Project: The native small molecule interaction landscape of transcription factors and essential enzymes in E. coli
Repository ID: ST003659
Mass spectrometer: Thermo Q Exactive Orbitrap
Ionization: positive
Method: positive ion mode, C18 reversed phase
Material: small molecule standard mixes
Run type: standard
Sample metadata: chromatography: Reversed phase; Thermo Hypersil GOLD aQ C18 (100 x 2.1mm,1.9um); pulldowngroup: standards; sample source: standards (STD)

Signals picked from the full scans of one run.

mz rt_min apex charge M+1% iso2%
347.188 6.49 8.4e4 - - -
439.320 6.49 8.4e4 - - -
310.169 6.49 7.4e4 - - -
341.198 6.49 6.9e4 - - -
416.223 6.49 6.8e4 - - -
567.554 6.49 6.2e4 - - -
383.296 6.49 5.8e4 - - -
328.180 6.49 4.9e4 - - -
347.143 6.49 4.3e4 - - -
395.314 6.49 3.3e4 - - -
702.214 6.50 8.6e4 - - -
539.290 6.52 5.7e4 - - -
309.326 6.52 5.3e4 - - -
407.314 6.52 4.3e4 - - -
455.335 6.52 3.9e4 - - -
395.388 6.54 2.0e5 1 32 -
447.381 6.54 7.7e4 - - -
426.307 6.54 6.3e4 - - -
431.262 6.54 5.0e4 - - -
329.342 6.54 3.8e4 - - -
445.243 6.54 3.3e4 - - -
349.182 6.54 3.3e4 - - -
339.326 6.54 3.0e4 - - -
562.164 6.56 1.9e5 - - -
453.338 6.56 7.9e4 - - -
314.341 6.56 6.0e4 - - -
423.296 6.56 5.5e4 - - -
309.278 6.56 4.5e4 - - -
245.078 6.56 3.5e4 - - -
337.182 6.57 1.4e5 - - -
477.392 6.57 8.8e4 - - -
417.370 6.57 4.4e4 - - -
221.118 6.57 3.7e4 - - -
363.308 6.59 1.5e5 1 29 -
417.321 6.59 9.2e4 - - -
355.192 6.59 7.0e4 - - -
328.292 6.59 6.3e4 - - -
158.964 6.59 5.0e4 - - -
669.474 6.61 1.2e5 - - -
440.322 6.61 7.9e4 - - -
460.363 6.61 6.1e4 - - -
205.970 6.61 5.4e4 - - -
295.152 6.61 4.3e4 - - -
406.297 6.62 2.0e5 - - -
421.309 6.62 1.9e5 1 23 -
249.257 6.62 1.9e5 - - -
401.342 6.62 1.8e5 - - -
443.268 6.62 1.5e5 - - -
717.599 6.62 1.3e5 1 40 -
416.353 6.62 1.3e5 - - -
457.243 6.62 1.3e5 - - -
739.605 6.62 1.2e5 - - -
379.282 6.62 1.1e5 - - -
711.647 6.62 1.1e5 - - -
740.675 6.62 1.1e5 - - -
771.542 6.62 9.2e4 - - -
726.659 6.62 8.6e4 - - -
427.290 6.62 8.4e4 - - -
458.244 6.62 7.9e4 - - -
481.221 6.62 7.8e4 - - -
463.235 6.62 7.6e4 - - -
439.255 6.62 7.6e4 - - -
486.264 6.62 7.4e4 - - -
390.357 6.62 6.1e4 - - -
415.258 6.62 5.7e4 - - -
695.618 6.62 5.7e4 - - -
465.316 6.62 5.1e4 - - -
644.494 6.62 3.7e4 - - -
363.325 6.62 3.6e4 - - -
233.153 6.62 3.6e4 - - -
219.138 6.62 3.1e4 - - -
467.875 6.62 3.0e4 - - -
425.304 6.64 1.7e5 - - -
674.287 6.64 1.6e5 1 33 -
451.327 6.64 1.4e5 1 32 -
357.318 6.64 1.4e5 1 24 -
399.327 6.64 1.1e5 - - -
298.310 6.64 9.8e4 - - -
472.248 6.64 8.3e4 - - -
397.271 6.64 8.3e4 - - -
445.278 6.64 7.1e4 - - -
465.429 6.64 7.1e4 - - -
395.277 6.64 5.6e4 - - -
522.226 6.64 5.1e4 - - -
293.283 6.64 5.0e4 - - -
310.208 6.64 4.7e4 - - -
463.414 6.64 4.6e4 - - -
337.309 6.64 4.3e4 - - -
441.339 6.64 4.3e4 - - -
169.122 6.64 3.5e4 - - -
293.136 6.64 3.4e4 - - -
435.328 6.64 3.2e4 - - -
218.868 6.64 3.1e4 - - -
303.309 6.64 3.0e4 - - -
414.347 6.66 7.8e4 - - -
323.293 6.66 4.6e4 - - -
351.324 6.66 4.3e4 - - -
201.073 6.66 4.2e4 - - -
371.226 6.66 3.7e4 - - -
508.188 6.66 3.7e4 - - -
